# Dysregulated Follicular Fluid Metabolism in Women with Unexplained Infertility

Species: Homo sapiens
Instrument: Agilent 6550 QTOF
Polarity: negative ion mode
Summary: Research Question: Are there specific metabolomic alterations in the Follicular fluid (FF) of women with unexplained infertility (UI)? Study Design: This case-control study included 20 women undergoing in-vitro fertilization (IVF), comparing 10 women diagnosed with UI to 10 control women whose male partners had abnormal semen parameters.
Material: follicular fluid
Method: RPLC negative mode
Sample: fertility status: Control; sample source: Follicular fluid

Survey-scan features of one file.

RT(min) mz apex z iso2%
2.48 192.9846 8.4e2 - -
2.48 228.8372 7.6e2 - -
2.48 242.9856 6.1e2 - -
2.48 143.8631 6.0e2 - -
2.48 213.0171 5.4e2 - -
2.48 198.9504 5.4e2 - -
2.48 168.9856 5.4e2 - -
2.48 204.9810 4.9e2 - -
2.48 126.8982 4.1e2 - -
2.48 317.8246 3.6e2 - -
2.48 358.9851 2.8e2 - -
2.49 200.7990 2.0e3 - -
2.49 210.8954 6.4e2 - -
2.49 140.9114 6.2e2 - -
2.49 201.0998 4.4e2 - -
2.49 256.9494 4.3e2 - -
2.49 292.9801 3.7e2 - -
2.49 202.8244 3.7e2 - -
2.51 180.9846 7.9e2 - -
2.51 186.8685 7.7e2 - -
2.51 286.9882 4.3e2 - -
2.51 252.8816 4.0e2 - -
2.51 187.8683 3.5e2 - -
2.53 176.8987 6.7e2 - -
2.53 236.9898 3.8e2 - -
2.56 163.8360 1.3e3 - -
2.56 168.8302 1.1e3 - -
2.56 262.7775 7.6e2 - -
2.56 178.9741 7.1e2 - -
2.56 239.0807 6.3e2 - -
2.56 273.8206 5.1e2 - -
2.56 354.9884 4.1e2 - -
2.56 191.0162 2.9e2 - -
2.58 232.9203 6.5e2 - -
2.58 177.8374 6.2e2 - -
2.58 260.7810 6.2e2 - -
2.60 348.9842 6.6e2 - -
2.60 270.7917 5.8e2 - -
2.63 205.8309 9.1e2 - -
2.63 152.9753 6.3e2 - -
2.63 315.8261 5.6e2 - -
2.63 296.9025 5.5e2 - -
2.63 121.0258 4.8e2 - -
2.63 120.9339 4.4e2 - -
2.65 330.9127 1.6e3 - -
2.65 266.7916 6.4e2 - -
2.65 246.9175 6.4e2 - -
2.65 203.0775 6.1e2 - -
2.65 136.8587 5.0e2 - -
2.65 218.9806 4.5e2 - -
2.65 270.8561 3.8e2 - -
2.65 175.8349 2.9e2 - -
2.67 229.0475 1.1e3 - -
2.67 234.9276 9.4e2 - -
2.67 297.0376 7.3e2 - -
2.67 129.8885 5.5e2 - -
2.67 258.8120 4.8e2 - -
2.67 183.9085 2.8e2 - -
2.68 172.9219 9.9e2 - -
2.68 172.8771 6.5e2 - -
2.68 314.8768 3.8e2 - -
2.70 268.7934 8.0e2 - -
2.70 208.8994 6.9e2 - -
2.70 192.8817 6.3e2 - -
2.70 114.9293 5.0e2 - -
2.70 264.9864 4.7e2 - -
2.70 210.9278 3.9e2 - -
2.70 288.8690 3.0e2 - -
2.72 182.9491 7.5e2 - -
2.72 150.8540 6.2e2 - -
2.72 356.9868 4.4e2 - -
2.72 215.0253 3.6e2 - -
2.75 255.2259 9.9e2 - -
2.75 208.9290 7.4e2 - -
2.75 265.8445 7.3e2 - -
2.75 258.9138 6.4e2 - -
2.75 198.9473 6.3e2 - -
2.77 258.8147 5.1e2 - -
2.77 194.9846 3.9e2 - -
2.77 268.9076 3.4e2 - -
2.79 256.8150 4.7e2 - -
2.80 141.8654 7.3e2 - -
2.80 142.9448 6.5e2 - -
2.80 306.9312 3.6e2 - -
2.82 234.9236 6.9e2 - -
2.82 246.9214 5.9e2 - -
2.82 136.8606 5.2e2 - -
2.82 242.9778 4.9e2 - -
2.82 234.8555 4.7e2 - -
2.82 280.9302 4.4e2 - -
2.82 256.9517 4.2e2 - -
2.82 176.8931 3.2e2 - -
2.84 218.9262 7.2e2 - -
2.84 159.8543 6.5e2 - -
2.84 253.8202 5.8e2 - -
2.84 168.9874 5.1e2 - -
2.84 312.8750 4.9e2 - -
2.84 593.1414 3.9e2 - -
2.84 267.8419 3.0e2 - -
2.85 184.9449 8.5e2 - -
2.85 166.9207 7.8e2 - -
2.85 178.9724 7.4e2 - -
2.85 346.8828 6.2e2 - -
2.85 254.9805 5.6e2 - -
2.85 226.9890 3.2e2 - -
2.85 121.0226 2.8e2 - -
2.87 174.9189 1.3e3 - -
2.87 192.9831 8.3e2 - -
2.87 297.0402 6.1e2 - -
2.87 263.8460 4.8e2 - -
2.87 166.9897 4.2e2 - -
2.89 155.8605 1.6e3 - -
2.89 141.8860 1.3e3 - -
2.89 406.8949 7.7e2 - -
2.89 262.7776 7.4e2 - -
2.89 154.9537 6.4e2 - -
2.89 314.8738 5.1e2 - -
2.89 348.9824 4.4e2 - -
2.89 258.9171 4.4e2 - -
2.89 218.9838 4.4e2 - -
2.89 142.9890 4.1e2 - -
2.89 254.9350 3.3e2 - -
2.89 275.8197 3.3e2 - -
2.90 130.9890 8.2e2 - -
2.90 202.7968 6.4e2 - -
2.90 132.9152 4.3e2 - -
2.90 243.0244 4.0e2 - -
2.90 346.9813 3.0e2 - -
2.92 171.0156 4.7e2 - -
2.95 223.8310 1.1e3 - -
2.95 242.9827 7.2e2 - -
2.95 300.9840 4.0e2 - -
2.95 268.9051 3.9e2 - -
2.95 181.8347 3.6e2 - -
2.95 194.9236 3.4e2 - -
2.95 256.9450 2.7e2 - -
2.97 172.9224 9.4e2 - -
2.97 258.8099 5.4e2 - -
2.97 126.9003 4.0e2 - -
2.97 176.8921 4.0e2 - -
2.97 175.8342 3.5e2 - -
2.99 234.9259 1.1e3 - -
2.99 159.8436 6.1e2 - -
2.99 243.0269 4.4e2 - -
3.00 177.8402 7.1e2 - -
3.00 246.0909 6.2e2 - -
3.00 260.7827 6.1e2 - -
3.02 222.8375 8.9e2 - -
3.02 170.9403 6.3e2 - -
3.02 254.9331 4.1e2 - -
3.02 112.9024 3.5e2 - -
3.04 117.9242 9.2e2 - -
3.04 186.8671 6.3e2 - -
3.04 280.9783 5.5e2 - -
3.04 160.9114 5.5e2 - -
3.04 103.9163 5.0e2 - -
3.04 288.8697 3.9e2 - -
3.04 236.9879 3.6e2 - -
3.04 212.8554 3.2e2 - -
3.05 256.8163 7.8e2 - -
3.05 312.8711 5.5e2 - -
3.05 143.8611 5.4e2 - -
3.05 220.9790 4.5e2 - -
3.05 224.9901 4.3e2 - -
3.07 230.9499 6.9e2 - -
3.07 280.9318 6.9e2 - -
3.07 216.9861 6.1e2 - -
3.07 192.9245 5.7e2 - -
3.07 178.9733 5.1e2 - -
3.07 292.9775 4.9e2 - -
3.07 171.0153 3.9e2 - -
3.09 270.9041 6.6e2 - -
3.09 229.0481 5.8e2 - -
3.09 315.8265 5.7e2 - -
3.09 228.9538 4.9e2 - -
3.09 318.9740 4.6e2 - -
3.09 135.8943 3.5e2 - -
3.10 148.8582 3.6e3 - -
3.10 172.9526 9.0e2 - -
3.10 234.8550 4.5e2 - -
3.10 202.9141 2.8e2 - -
3.12 136.8874 8.7e2 - -
3.12 168.9864 5.2e2 - -
3.12 160.9128 4.5e2 - -
3.12 152.9726 4.4e2 - -
3.16 118.0261 7.7e2 - -
3.16 178.9881 5.2e2 - -
3.16 216.9831 4.9e2 - -
3.16 218.9805 4.1e2 - -
3.17 266.7964 5.2e2 - -
3.17 131.8862 4.2e2 - -
3.17 169.8287 3.7e2 - -
3.19 346.8845 7.2e2 - -
3.19 110.9041 6.7e2 - -
3.19 256.7630 5.0e2 - -
3.21 154.9555 8.5e2 - -
3.21 209.8281 4.5e2 - -
3.21 194.9246 4.5e2 - -
3.21 181.8345 4.0e2 - -
3.21 276.9895 3.9e2 - -
